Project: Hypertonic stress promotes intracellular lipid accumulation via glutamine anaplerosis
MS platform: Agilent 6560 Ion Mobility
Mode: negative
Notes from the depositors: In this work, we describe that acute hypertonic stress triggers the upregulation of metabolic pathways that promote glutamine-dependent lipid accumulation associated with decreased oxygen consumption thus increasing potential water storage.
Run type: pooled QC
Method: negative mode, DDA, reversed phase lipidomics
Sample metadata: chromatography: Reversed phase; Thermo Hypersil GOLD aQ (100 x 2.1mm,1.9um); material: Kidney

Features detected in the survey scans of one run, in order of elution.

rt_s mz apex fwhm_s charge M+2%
1151 465.0173 5.0e3 63 - -
1151 357.0034 4.8e3 58 - -
1151 321.0065 4.5e3 79 - -
1151 269.0027 4.4e3 7 - -
1151 451.0212 4.2e3 11 - -
1151 499.0211 4.1e3 23 - -
1151 481.0216 4.0e3 17 - -
1151 835.0504 3.8e3 98 - -
1151 280.9838 3.7e3 9 - -
1151 757.0429 3.6e3 105 - -
1151 599.0289 3.5e3 52 - -
1151 855.0519 3.4e3 78 - -
1152 401.0059 5.1e3 10 - -
1152 515.0209 4.7e3 53 - -
1152 587.0258 4.2e3 40 - -
1152 397.0132 4.2e3 23 - -
1152 837.0490 4.2e3 81 - -
1152 271.0018 3.7e3 9 - -
1152 553.0275 3.6e3 22 - -
1152 695.0308 3.4e3 7 - -
1152 571.0279 3.4e3 16 - -
1152 593.0363 3.4e3 10 - -
1153 417.0134 4.8e3 48 - -
1153 425.0124 4.8e3 10 - -
1153 479.0201 4.3e3 85 - -
1153 509.0235 4.0e3 55 - -
1153 365.0136 3.8e3 16 - -
1153 385.0142 3.8e3 6 - -
1153 539.0285 3.6e3 12 - -
1154 1174.0372 4.7e3 7 1 -
1154 236.9968 4.5e3 98 - -
1154 697.0378 3.9e3 52 - -
1154 461.0189 3.8e3 14 - -
1154 635.0284 3.8e3 16 - -
1154 859.0559 3.7e3 49 - -
1154 393.0068 3.6e3 25 - -
1154 739.0494 3.5e3 13 - -
1154 627.0299 3.4e3 15 - -
1154 637.0321 4.1e3 97 - -
1154 643.0386 3.8e3 13 - -
